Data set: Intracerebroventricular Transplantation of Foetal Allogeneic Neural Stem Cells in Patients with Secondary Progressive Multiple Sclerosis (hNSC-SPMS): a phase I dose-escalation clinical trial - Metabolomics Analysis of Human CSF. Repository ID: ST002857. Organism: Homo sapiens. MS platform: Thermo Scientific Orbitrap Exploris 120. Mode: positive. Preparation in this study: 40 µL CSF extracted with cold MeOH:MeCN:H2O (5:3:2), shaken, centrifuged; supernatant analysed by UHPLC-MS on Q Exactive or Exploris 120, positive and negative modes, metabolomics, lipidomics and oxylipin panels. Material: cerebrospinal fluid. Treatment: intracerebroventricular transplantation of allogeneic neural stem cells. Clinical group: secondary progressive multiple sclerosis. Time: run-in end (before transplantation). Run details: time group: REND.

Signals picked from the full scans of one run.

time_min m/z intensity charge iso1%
3.40 881.2642 9.2e4 1 74
3.40 95.0606 7.7e4 - -
3.40 98.0715 6.9e4 - -
3.40 161.0821 6.7e4 - -
3.40 685.1875 5.6e4 - -
3.40 649.1248 5.5e4 - -
3.40 202.1086 5.4e4 - -
3.40 631.1717 5.4e4 - -
3.40 120.0558 5.0e4 - -
3.41 707.1695 6.2e5 1 57
3.41 702.2141 3.4e5 1 65
3.41 879.2472 6.1e4 - -
3.42 113.0711 5.5e5 - -
3.42 559.0954 5.2e4 - -
3.42 670.4684 4.9e5 1 43
3.42 784.5849 7.7e4 - -
3.42 521.1184 5.7e4 1 49
3.43 745.1544 1.3e5 - -
3.43 691.3977 7.9e4 1 37
3.43 727.1436 9.2e4 - -
3.44 835.1238 2.4e5 1 67
3.44 746.1546 1.1e5 1 64
3.44 857.1061 4.8e4 - -
3.45 693.1173 1.3e5 1 62
3.45 728.1442 5.4e4 - -
3.46 917.1532 8.2e5 1 80
3.46 124.0871 5.5e5 - -
3.46 83.0605 3.4e5 - -
3.46 87.0918 1.6e5 - -
3.46 877.1605 1.1e5 - -
3.46 878.1607 9.9e4 - -
3.46 859.1299 4.8e4 - -
3.46 688.1618 7.8e4 1 56
3.47 799.1411 6.1e4 1 59
3.47 777.2331 6.1e4 1 50
3.47 805.1490 5.3e4 - -
3.48 103.9555 2.9e5 - -
3.49 85.0762 7.5e5 - -
3.49 163.0978 2.7e5 - -
3.49 110.0715 1.3e5 - -
3.49 179.0927 1.2e5 - -
3.49 97.0762 1.0e5 - -
3.49 176.1056 8.4e4 - -
3.49 776.2329 7.7e4 - -
3.49 161.0822 7.3e4 - -
3.49 153.1134 6.9e4 - -
3.49 82.0526 5.9e4 - -
3.49 269.2111 5.1e4 - -
3.49 149.0822 5.0e4 - -
3.49 166.0975 4.8e4 - -
3.49 113.0711 5.5e5 - -
3.49 83.0605 4.1e5 - -
3.49 87.0918 2.1e5 - -
3.49 128.1184 1.9e5 - -
3.49 126.1027 1.4e5 - -
3.49 101.0711 1.1e5 - -
3.49 112.0871 9.5e4 - -
3.49 111.0918 9.2e4 - -
3.50 952.3037 6.0e4 - -
3.50 112.0181 5.5e4 - -
3.51 103.9555 2.9e5 - -
3.51 105.9537 1.5e5 - -
3.51 693.1173 1.4e5 - -
3.51 738.3050 1.2e5 1 58
3.51 758.5702 4.7e4 - -
3.51 743.2605 2.4e5 1 61
3.51 946.2006 1.1e5 1 95
3.51 184.9855 6.5e4 - -
3.51 100.1123 5.9e4 - -
3.51 954.3019 5.3e4 - -
3.52 928.2677 4.7e5 - -
3.52 124.0870 4.4e5 - -
3.52 83.0605 3.5e5 - -
3.52 101.0711 9.9e4 - -
3.52 950.2864 8.2e4 1 95
3.52 165.1135 7.4e4 - -
3.52 890.2339 1.5e5 - -
3.53 110.5219 4.7e4 - -
3.53 762.1807 4.0e5 1 70
3.53 767.1362 3.9e5 - -
3.53 703.4550 2.3e5 1 44
3.53 593.1580 1.8e5 1 56
3.53 889.2333 1.6e5 - -
3.53 667.1769 1.2e5 1 44
3.53 464.1305 7.3e4 - -
3.54 124.0871 4.4e5 - -
3.54 83.0605 3.4e5 - -
3.54 768.1366 3.1e5 1 59
3.54 87.0918 2.3e5 - -
3.54 698.4998 1.2e5 - -
3.54 891.2324 1.2e5 1 63
3.54 101.1076 4.9e4 - -
3.54 780.1914 4.7e5 1 68
3.55 284.2948 3.9e5 1 21
3.55 936.2196 6.1e4 - -
3.55 147.9774 5.5e4 - -
3.56 720.2265 9.9e4 - -
3.56 724.1834 2.7e5 1 42
3.56 935.2209 1.3e5 - -
3.56 688.2164 9.2e4 1 50
3.56 953.3047 6.8e4 - -
3.56 228.9557 5.8e4 - -
3.56 686.2191 2.1e5 - -
3.56 945.2000 1.4e5 - -
3.56 363.9298 6.7e4 1 38
3.56 556.8602 5.1e4 - -
3.56 110.5219 5.0e4 - -
3.57 83.0605 2.4e5 - -
3.57 420.8851 8.9e4 - -
3.57 107.0606 6.8e4 - -
3.57 691.1745 1.4e5 1 68
3.58 498.9015 5.0e5 1 9
3.58 702.8642 1.7e5 - -
3.58 687.2194 1.2e5 - -
3.58 87.0918 1.1e5 - -
3.58 647.1665 6.8e4 1 47
3.58 383.2041 5.9e4 - -
3.58 796.5810 5.6e4 1 49
3.58 105.9537 1.5e5 - -
3.58 744.8529 4.9e4 - -
3.59 838.8388 9.0e4 - -
3.59 784.5847 7.0e4 - -
3.59 161.0822 4.9e4 - -
3.59 723.1645 8.1e5 1 59
3.59 718.2089 3.1e5 1 63
3.59 227.9549 1.4e5 - -
3.59 352.8976 6.8e4 - -
3.59 488.8726 6.2e4 - -
3.60 566.8889 3.3e5 1 12
3.60 294.9390 4.7e5 - -
3.60 85.0762 4.3e5 - -
3.60 124.0871 4.0e5 - -
3.60 83.0605 2.0e5 - -
3.60 128.1184 1.2e5 - -
3.60 87.0918 1.1e5 - -
3.60 101.0711 7.4e4 - -
3.60 153.1135 5.5e4 - -
3.61 126.1027 9.7e4 - -
3.61 110.0715 6.4e4 - -
3.61 472.9022 1.6e5 - -
3.61 163.0978 9.7e4 - -
3.61 110.5218 5.2e4 - -
3.62 103.9555 2.7e5 - -
3.62 610.1847 2.0e5 1 46
3.62 179.0927 5.9e4 - -
3.63 536.1656 5.4e5 1 41
3.63 669.1563 4.9e5 1 62
3.63 732.2245 7.1e4 1 61
3.63 817.2794 5.9e4 1 70
3.63 762.1811 3.4e5 1 59
3.63 693.1172 1.8e5 1 64
3.63 767.1365 1.6e5 1 77
3.63 135.0029 1.4e5 - -
3.63 745.1535 6.2e4 - -
3.64 541.1211 1.9e5 1 39
3.64 688.1614 1.7e5 1 62
3.64 145.9792 9.9e4 - -
3.64 835.1237 5.5e4 1 49
3.64 813.6201 5.1e4 - -
3.64 727.1441 5.0e4 - -
3.65 103.9555 2.4e5 - -
3.65 127.0867 4.9e4 - -
3.65 248.1700 5.7e4 - -
3.65 85.0762 7.1e5 - -
3.65 113.0711 6.2e5 1 9
3.65 83.0605 6.0e5 - -
3.65 124.0871 6.0e5 - -
3.65 87.0918 2.5e5 - -
3.65 101.0711 1.3e5 - -
3.65 82.0527 7.4e4 - -
3.65 689.4826 6.5e4 - -
3.65 809.0840 5.9e4 - -
3.65 784.5730 5.7e4 - -
3.66 310.3106 4.6e5 1 18
3.66 171.1492 7.1e4 - -
3.66 293.2087 6.2e4 - -
3.66 919.1592 1.4e5 - -
3.66 110.5219 6.4e4 - -
3.67 780.1917 3.9e5 - -
3.67 766.1638 2.3e5 - -
3.67 789.1793 1.6e5 - -
3.67 645.4546 1.1e5 - -
3.67 430.0886 1.0e5 - -
3.68 415.0367 1.0e5 - -
3.68 373.0805 8.9e4 - -
3.68 331.2844 3.7e5 - -
3.68 313.2736 2.2e5 - -
3.68 522.1363 1.7e5 - -
3.68 464.1308 1.4e5 - -
3.68 298.0819 1.2e5 - -
3.68 190.0714 7.3e4 - -
3.69 299.0618 5.4e5 - -
3.69 849.1756 4.1e5 1 64
3.69 322.0777 4.0e5 - -
3.69 765.1580 2.8e5 - -
3.69 299.0794 1.4e5 - -
3.69 224.0632 1.4e5 - -
3.69 871.1588 1.1e5 1 72
3.69 297.0825 8.2e5 - -
3.69 503.1079 6.2e5 1 32
3.69 725.1634 5.8e5 1 59
3.69 389.1119 4.5e5 1 33
3.69 917.1642 4.3e5 1 52
3.69 248.0589 4.3e5 - -
3.69 429.0890 3.6e5 - -
3.69 767.1629 2.9e5 1 50
3.69 308.0256 2.9e5 - -
3.69 535.1706 2.9e5 - -
3.69 359.0285 2.2e5 - -
3.69 167.0554 2.1e5 - -
3.69 593.1577 1.9e5 1 60
3.69 382.0445 1.8e5 - -
3.69 920.1599 1.6e5 - -
3.69 790.2470 1.6e5 1 55
3.69 149.0448 1.3e5 - -
3.69 300.0611 1.3e5 - -
3.69 751.1425 8.8e4 - -
3.69 431.0858 7.8e4 - -
3.70 281.0513 1.9e5 - -
3.70 667.1768 1.7e5 - -
3.70 359.3157 1.7e5 - -
3.70 329.1596 1.6e5 - -
3.70 225.0605 1.1e5 - -
3.70 301.0586 8.0e4 - -
3.70 407.5667 5.5e4 - -
3.70 601.4290 2.4e5 1 40
3.70 523.1336 8.5e4 - -
3.71 80.0495 7.2e5 - -
3.71 170.0964 1.2e5 - -
3.71 506.1047 8.6e4 - -
3.71 551.1655 5.9e4 - -
3.72 669.1563 7.5e5 1 56
3.72 557.4028 4.7e5 1 26
3.72 174.1277 1.4e5 - -
3.72 552.4476 1.1e5 - -
3.72 914.1954 5.2e4 - -
3.73 83.0605 6.5e5 - -
3.73 87.0918 3.3e5 - -
3.73 103.9555 2.7e5 - -
3.73 82.0481 1.3e5 - -
3.73 88.0758 8.5e4 - -
3.73 732.2241 7.1e4 - -
3.73 67.0416 7.1e4 - -
3.73 82.0527 6.9e4 - -
3.73 166.0975 5.4e4 - -
3.73 780.1926 7.1e5 - -
3.73 513.3765 5.6e5 1 31
3.73 745.1541 1.3e5 1 57
3.73 808.2239 8.5e4 - -
3.73 926.2502 5.1e4 - -
3.74 110.5215 6.0e4 - -
3.74 931.2023 1.1e5 1 85
3.75 103.9555 4.1e5 - -
3.75 158.0964 1.1e5 - -
3.75 469.3502 4.1e5 1 26
3.75 590.2672 1.4e5 1 48
3.76 243.9417 6.6e4 - -
3.76 791.2486 5.6e4 - -
3.76 527.3921 5.5e4 - -
3.76 447.9041 5.0e4 - -
3.76 99.0555 7.7e5 - -
3.76 124.0870 7.0e5 - -
3.76 83.0605 4.8e5 - -
3.76 336.3262 2.4e5 1 19
3.76 179.0927 6.5e4 - -
3.76 186.9809 4.8e4 - -
3.77 270.9777 1.8e5 - -
3.77 261.1309 1.0e5 - -
3.77 229.1410 6.6e4 - -
3.77 69.0447 2.8e5 - -
3.77 135.0029 2.3e5 - -
3.77 101.0711 1.6e5 - -
3.77 295.9423 9.5e4 - -
3.77 217.1046 9.0e4 - -
3.77 105.0425 8.6e4 - -
3.77 383.2041 8.4e4 - -
3.77 925.6914 7.0e4 - -
3.77 830.0705 6.5e4 - -
3.77 771.5767 6.2e4 2 79
3.77 629.2353 4.9e4 - -
3.78 540.8897 7.2e5 1 9
3.78 707.1695 5.5e5 1 50
3.78 795.5751 3.1e5 2 68
3.78 352.8976 2.6e5 - -
3.78 218.9198 1.8e5 - -
3.78 809.0841 1.7e5 1 53
3.78 88.1122 1.6e5 - -
3.78 783.0695 1.4e5 - -
3.78 585.2711 1.3e5 - -
3.78 820.5840 1.1e5 2 87
3.78 944.5579 1.1e5 - -
3.78 367.2455 1.1e5 - -
3.78 116.1435 1.1e5 - -
3.78 422.8822 1.0e5 - -
3.78 785.0856 9.3e4 - -
3.78 946.6798 8.3e4 - -
3.78 794.5690 8.1e4 - -
3.78 912.6846 8.0e4 - -
3.78 891.6986 7.5e4 - -
3.78 291.1930 7.4e4 - -
3.78 893.8266 7.3e4 - -
3.78 844.6964 6.0e4 - -
3.78 598.8488 6.0e4 - -
3.78 898.0581 5.9e4 - -
3.78 968.5575 5.5e4 - -
3.78 855.2073 5.5e4 - -
3.78 615.1400 5.5e4 - -
3.78 823.7113 5.3e4 - -
3.78 856.2066 5.2e4 - -
3.78 521.1184 7.9e5 1 41
3.78 832.5834 7.8e5 1 50
3.78 608.8773 7.1e5 1 11
3.78 102.1279 6.3e5 1 7
3.78 216.9227 5.8e5 - -
3.78 850.5551 5.5e5 1 47
3.78 472.9021 5.4e5 - -
3.78 876.5707 4.3e5 1 50
3.78 693.1175 4.0e5 1 59
3.78 488.8726 3.5e5 - -
3.78 744.8525 2.9e5 - -
3.78 556.8602 2.5e5 - -
3.78 872.8323 2.3e5 - -
3.78 692.8350 2.0e5 - -
3.78 624.8479 2.0e5 - -
3.78 900.5705 1.8e5 1 42
3.78 736.8574 1.6e5 - -
3.78 880.8267 1.6e5 - -
3.78 760.8225 1.5e5 - -
3.78 795.2037 1.5e5 1 65
3.78 918.5420 1.5e5 1 60
3.78 940.8202 1.4e5 - -
3.78 411.0938 1.2e5 - -
3.78 828.8102 1.1e5 - -
3.78 490.8694 1.0e5 - -
3.78 293.2087 1.0e5 - -
3.78 791.8456 9.7e4 - -
3.78 927.8199 9.6e4 - -
3.78 825.8390 9.4e4 - -
3.78 354.8947 9.4e4 - -
3.78 357.3012 9.4e4 - -
3.78 353.2662 9.1e4 - -
3.78 812.8393 9.1e4 - -
3.78 558.8568 8.6e4 - -
3.78 483.3660 8.6e4 - -
3.78 566.1762 7.9e4 - -
3.78 127.0867 7.7e4 - -
3.78 365.1935 6.9e4 - -
3.78 80.9479 6.1e4 - -
3.78 798.2027 5.8e4 - -
3.78 763.5952 5.6e4 - -
3.78 626.8445 5.3e4 - -
3.78 305.1723 4.7e4 - -
3.79 906.8262 5.9e5 - -
3.79 688.1620 2.4e5 - -
3.79 676.8646 2.2e5 - -
3.79 807.5737 2.1e5 2 76
3.79 974.8138 2.0e5 - -
3.79 806.5678 1.8e5 - -
3.79 804.8450 1.8e5 - -
3.79 816.5884 1.5e5 1 46
3.79 948.8142 1.5e5 - -
3.79 811.6691 1.5e5 1 50
3.79 768.5904 1.4e5 1 49
3.79 790.5730 1.3e5 - -
3.79 118.1228 1.3e5 - -
3.79 84.0809 1.1e5 - -
3.79 690.1596 1.1e5 - -
3.79 833.6510 1.1e5 - -
3.79 594.1583 1.0e5 - -
3.79 144.0656 1.0e5 - -
3.79 766.5733 9.9e4 - -
3.79 785.6533 9.3e4 - -
3.79 121.0648 8.8e4 - -
3.79 796.6214 8.2e4 - -
3.79 704.2121 7.4e4 - -
3.79 734.5699 7.3e4 - -
3.79 645.1870 7.3e4 - -
3.79 818.6036 7.2e4 - -
3.79 668.1774 6.5e4 - -
3.79 757.6224 6.2e4 - -
3.79 792.5886 6.2e4 - -
3.79 474.9403 6.0e4 - -
3.79 797.1618 7.8e5 1 75
3.79 559.0745 5.6e5 1 32
3.79 649.1248 3.7e5 1 64
3.79 216.0192 2.1e5 - -
3.79 165.1135 1.5e5 - -
3.79 150.1277 1.2e5 - -
3.79 631.1929 1.2e5 - -
3.79 480.1574 9.3e4 - -
3.79 105.9537 5.4e5 - -
3.79 145.9792 3.6e5 - -
3.79 230.1400 3.1e5 - -
3.80 314.8497 7.9e5 - -
3.80 433.7719 6.5e5 2 64
3.80 73.5319 6.5e5 - -
3.80 95.0441 5.6e5 - -
3.80 119.0289 5.0e5 - -
3.80 366.7984 3.4e5 - -
3.80 407.0665 2.6e5 - -
